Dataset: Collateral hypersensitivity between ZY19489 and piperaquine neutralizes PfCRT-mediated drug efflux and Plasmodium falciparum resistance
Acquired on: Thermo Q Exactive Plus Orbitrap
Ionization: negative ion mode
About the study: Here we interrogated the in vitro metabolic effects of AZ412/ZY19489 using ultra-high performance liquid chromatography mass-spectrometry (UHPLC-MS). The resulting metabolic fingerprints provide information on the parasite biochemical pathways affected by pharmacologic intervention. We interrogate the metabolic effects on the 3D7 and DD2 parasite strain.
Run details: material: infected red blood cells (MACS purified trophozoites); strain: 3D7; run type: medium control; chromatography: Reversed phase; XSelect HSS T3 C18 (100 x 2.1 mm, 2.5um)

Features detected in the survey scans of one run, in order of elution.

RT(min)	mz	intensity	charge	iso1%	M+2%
2.89	430.224	9.4e4	1	25	-
2.89	270.083	6.6e4	-	-	-
2.93	299.123	2.6e5	-	-	-
2.93	128.036	2.1e5	1	7	-
2.94	315.082	2.2e5	1	13	-
2.97	130.103	9.4e4	-	-	-
2.97	192.105	6.7e4	-	-	-
2.98	333.144	2.4e5	1	17	-
2.99	311.162	5.8e5	1	15	-
3.00	180.071	8.5e4	-	-	-
3.02	163.040	7.0e4	-	-	-
3.02	181.064	5.5e4	-	-	-
3.03	383.123	6.2e5	1	19	-
3.05	349.103	2.1e5	1	15	-
3.06	276.055	2.0e5	1	10	-
3.07	140.108	2.8e5	-	-	-
3.07	164.036	1.1e5	-	-	-
3.08	142.096	6.2e4	-	-	-
3.09	262.070	1.7e5	1	11	-
3.13	143.108	2.3e5	-	-	-
3.15	335.087	6.7e4	-	-	-
3.18	287.050	3.5e5	1	9	-
3.25	168.067	1.4e5	1	11	-
3.32	116.929	5.1e5	-	-	-
3.34	141.056	2.5e5	-	-	-
3.34	168.028	8.7e4	-	-	-
3.36	117.929	6.0e4	-	-	-
3.37	146.033	7.1e4	-	-	-
3.39	102.056	2.1e5	-	-	-
3.39	245.972	1.5e5	-	-	-
3.39	337.064	6.7e4	-	-	-
3.40	293.100	2.0e5	1	12	-
3.40	331.047	7.9e4	-	-	-
3.41	315.082	6.3e5	1	11	-
3.41	160.936	3.9e5	-	-	-
3.41	128.036	2.9e5	-	-	-
3.41	159.939	1.0e5	-	-	-
3.41	183.971	6.0e4	-	-	-
3.42	301.066	3.0e5	-	-	-
3.42	228.049	1.8e5	1	7	-
